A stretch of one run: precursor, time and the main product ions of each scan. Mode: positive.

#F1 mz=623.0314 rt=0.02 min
mass | intensity
393.9626 | 17
413.9709 | 10
415.9663 | 8
455.9814 | 12
475.9885 | 16
477.9856 | 29
540.0039 | 78
541.0060 | 10
558.0153 | 28
623.0315 | 100

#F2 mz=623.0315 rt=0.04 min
mass | intensity
331.9435 | 7
393.9622 | 14
413.9717 | 8
415.9648 | 9
455.9823 | 16
475.9893 | 16
477.9849 | 28
540.0037 | 77
558.0151 | 23
623.0317 | 100

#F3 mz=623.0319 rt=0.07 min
mass | intensity
393.9621 | 11
413.9697 | 8
415.9659 | 10
455.9820 | 12
475.9887 | 14
477.9846 | 30
540.0034 | 72
541.0087 | 7
558.0140 | 27
623.0310 | 100

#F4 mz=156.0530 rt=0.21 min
mass | intensity
68.0156 | 2
81.0119 | 15
82.0202 | 13
83.0284 | 69
84.0309 | 3
93.0139 | 53
95.0307 | 15
110.0426 | 100
111.0457 | 7

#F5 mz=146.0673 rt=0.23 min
mass | intensity
68.9986 | 14
83.0279 | 6
84.0121 | 14
84.0490 | 20
86.0284 | 100
87.0121 | 45
111.0273 | 18
128.0513 | 3
130.0605 | 4
146.0669 | 17

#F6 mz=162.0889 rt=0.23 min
mass | intensity
59.0376 | 3
84.9960 | 62
102.0613 | 100
103.0091 | 78
103.0689 | 2
104.0143 | 5
162.0883 | 92

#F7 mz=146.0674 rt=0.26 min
mass | intensity
68.9984 | 4
72.0466 | 4
83.0273 | 5
84.0126 | 19
84.0491 | 24
86.0283 | 100
87.0119 | 41
104.0410 | 4
111.0264 | 9
146.0678 | 30

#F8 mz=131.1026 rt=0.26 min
mass | intensity
70.0306 | 5
72.0249 | 2
72.0470 | 100
73.0329 | 3
73.0504 | 10
86.0648 | 11
97.0451 | 29
114.0742 | 14

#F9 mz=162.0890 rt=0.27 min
mass | intensity
70.0282 | 2
84.9966 | 36
102.0617 | 87
103.0091 | 73
103.0657 | 4
104.0102 | 4
132.0188 | 2
144.0750 | 2
160.1096 | 3
162.0896 | 100

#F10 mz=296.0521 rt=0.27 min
mass | intensity
86.0645 | 26
104.0777 | 100
114.0737 | 15
161.9724 | 15
193.0880 | 7
217.1054 | 10
230.1195 | 8
236.9743 | 20
258.1471 | 7
296.0516 | 11

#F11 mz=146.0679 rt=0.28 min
mass | intensity
68.9992 | 10
84.0124 | 20
84.0492 | 22
86.0286 | 100
87.0124 | 47
87.0318 | 6
111.0269 | 5
130.0236 | 5
130.0596 | 5
146.0676 | 19

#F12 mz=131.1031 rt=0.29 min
mass | intensity
60.0205 | 2
70.0317 | 10
72.0471 | 100
73.0288 | 3
73.0502 | 10
84.0119 | 6
84.0495 | 19
86.0656 | 11
97.0448 | 16
114.0747 | 10

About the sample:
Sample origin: Clitocybula atrialba
Mass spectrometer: impact HD
Study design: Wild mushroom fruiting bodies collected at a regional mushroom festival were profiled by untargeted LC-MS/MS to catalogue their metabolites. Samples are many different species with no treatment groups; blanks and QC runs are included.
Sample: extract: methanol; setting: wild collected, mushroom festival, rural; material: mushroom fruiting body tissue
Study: Mount Pisgah Mushrooms 2019 Samples
Tags: Mushrooms, Mount Pisgah
Accession: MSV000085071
